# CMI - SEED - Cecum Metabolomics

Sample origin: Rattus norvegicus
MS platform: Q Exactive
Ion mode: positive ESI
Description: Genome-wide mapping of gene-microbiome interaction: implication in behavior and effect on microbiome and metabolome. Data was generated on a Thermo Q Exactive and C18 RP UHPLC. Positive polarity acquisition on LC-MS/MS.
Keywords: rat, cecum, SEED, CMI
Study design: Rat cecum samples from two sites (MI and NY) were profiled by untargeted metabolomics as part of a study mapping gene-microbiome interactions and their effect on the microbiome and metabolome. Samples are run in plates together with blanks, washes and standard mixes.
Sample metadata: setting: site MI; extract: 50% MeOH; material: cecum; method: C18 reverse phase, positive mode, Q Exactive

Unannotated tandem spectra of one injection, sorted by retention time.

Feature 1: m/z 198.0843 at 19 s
# mass/charge	rel. int. [%]
153.0632	100
138.0525	83
155.0789	42
110.0710	32
181.0576	30
154.0500	30
139.0158	29
86.0969	24
152.0823	20
179.9907	9
152.0707	8
74.0967	8
114.0663	7
126.0553	6
108.0442	6
189.0372	6
156.0775	6
137.0685	6
167.0594	5
84.0446	5
109.0764	5
95.0609	5
70.0656	5
84.9597	4
85.0287	4

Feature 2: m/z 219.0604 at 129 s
# mass/charge	rel. int. [%]
219.0602	100
133.0239	12
149.0190	10
62.9823	2
147.0107	2

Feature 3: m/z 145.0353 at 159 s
# mass/charge	rel. int. [%]
122.0191	100
121.9660	17
97.0076	8
84.9598	4
62.9294	3

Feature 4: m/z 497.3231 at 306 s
# mass/charge	rel. int. [%]
497.3231	100
82.9453	12
107.8810	3
308.2129	3
126.8688	3
389.4024	2
233.9441	2
129.8804	2
97.1217	2

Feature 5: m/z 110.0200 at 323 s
# mass/charge	rel. int. [%]
87.0040	100
96.0092	11
67.0545	9
77.9989	7
72.9372	6
90.9476	4

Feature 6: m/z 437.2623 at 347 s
# mass/charge	rel. int. [%]
437.2625	100
209.2261	4
89.6709	4
53.4797	3

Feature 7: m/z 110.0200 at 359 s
# mass/charge	rel. int. [%]
87.0040	100
96.0092	14
77.9989	10
72.9373	6
67.0545	5

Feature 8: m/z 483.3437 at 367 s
# mass/charge	rel. int. [%]
483.3421	100
417.4008	4
379.2639	4

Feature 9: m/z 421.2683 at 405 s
# mass/charge	rel. int. [%]
146.9821	100
221.0539	60
321.1439	58
134.0777	52
152.8961	40
133.1626	39
50.0638	30

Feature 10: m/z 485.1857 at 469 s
# mass/charge	rel. int. [%]
349.2110	100
350.2130	11
90.9766	11
259.2386	3
231.1937	3
80.9484	3
279.2648	3

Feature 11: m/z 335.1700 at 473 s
# mass/charge	rel. int. [%]
335.1666	100
333.1507	26
72.9373	5
331.1372	5
90.9478	4
255.0673	4
81.0700	4
269.1393	4
229.9757	4

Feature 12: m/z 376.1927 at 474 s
# mass/charge	rel. int. [%]
335.1660	100
333.1519	14
336.1696	12
331.1347	9

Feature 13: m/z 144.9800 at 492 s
# mass/charge	rel. int. [%]
121.9660	100
62.9294	20
103.9555	13
144.9820	3

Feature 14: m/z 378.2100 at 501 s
# mass/charge	rel. int. [%]
337.1812	100
355.1932	88
335.1662	53
356.1984	11
333.1512	10
338.1837	9
257.0832	6
378.2044	6
90.9480	5
78.9749	5

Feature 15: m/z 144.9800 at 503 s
# mass/charge	rel. int. [%]
121.9660	100
62.9294	20
103.9555	13
144.9820	3

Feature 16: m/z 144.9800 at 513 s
# mass/charge	rel. int. [%]
121.9660	100
62.9294	21
103.9555	14
144.9820	3

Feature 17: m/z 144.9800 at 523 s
# mass/charge	rel. int. [%]
121.9660	100
62.9294	20
103.9555	13
144.9820	3

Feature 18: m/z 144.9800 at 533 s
# mass/charge	rel. int. [%]
121.9660	100
62.9294	20
103.9555	13
144.9820	4

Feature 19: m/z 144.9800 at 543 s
# mass/charge	rel. int. [%]
121.9661	100
62.9294	20
103.9555	13
144.9821	3

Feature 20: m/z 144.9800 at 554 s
# mass/charge	rel. int. [%]
121.9661	100
62.9294	18
103.9555	12
144.9821	4

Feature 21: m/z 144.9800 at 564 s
# mass/charge	rel. int. [%]
121.9661	100
62.9294	19
103.9555	12
144.9821	3

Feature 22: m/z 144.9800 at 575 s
# mass/charge	rel. int. [%]
121.9661	100
62.9294	20
103.9555	13
144.9821	4

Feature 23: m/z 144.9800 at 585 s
# mass/charge	rel. int. [%]
121.9661	100
62.9294	18
103.9555	13
120.9653	4
144.9826	3

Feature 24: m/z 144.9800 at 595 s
# mass/charge	rel. int. [%]
121.9661	100
62.9294	18
103.9554	12

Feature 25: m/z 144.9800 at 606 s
# mass/charge	rel. int. [%]
121.9661	100
62.9294	18
103.9555	11
144.9823	3

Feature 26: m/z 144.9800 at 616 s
# mass/charge	rel. int. [%]
121.9660	100
62.9294	19
103.9555	12
144.9821	3

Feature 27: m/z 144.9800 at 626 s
# mass/charge	rel. int. [%]
121.9661	100
62.9294	20
103.9555	12
144.9821	3

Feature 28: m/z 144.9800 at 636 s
# mass/charge	rel. int. [%]
121.9661	100
62.9295	18
103.9555	13
144.9821	4

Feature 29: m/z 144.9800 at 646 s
# mass/charge	rel. int. [%]
121.9661	100
62.9294	20
103.9556	12
144.9821	3

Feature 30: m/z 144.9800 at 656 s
# mass/charge	rel. int. [%]
121.9661	100
62.9294	19
103.9555	12
144.9821	4

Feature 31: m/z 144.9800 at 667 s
# mass/charge	rel. int. [%]
121.9661	100
62.9294	19
103.9555	11
144.9821	4

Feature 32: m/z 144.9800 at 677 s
# mass/charge	rel. int. [%]
121.9661	100
62.9294	18
103.9556	12
144.9821	4

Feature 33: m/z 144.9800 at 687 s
# mass/charge	rel. int. [%]
121.9661	100
62.9295	19
103.9555	13
144.9821	4

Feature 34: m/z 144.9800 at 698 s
# mass/charge	rel. int. [%]
121.9660	100
62.9294	21
103.9555	13
144.9820	3

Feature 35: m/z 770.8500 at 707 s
# mass/charge	rel. int. [%]
226.9515	100
158.9641	57
90.9766	46
362.9264	11
294.9381	3

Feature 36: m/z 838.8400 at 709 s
# mass/charge	rel. int. [%]
226.9514	100
158.9640	64
90.9766	47
362.9285	17
430.9114	5
226.9725	4
583.5414	3
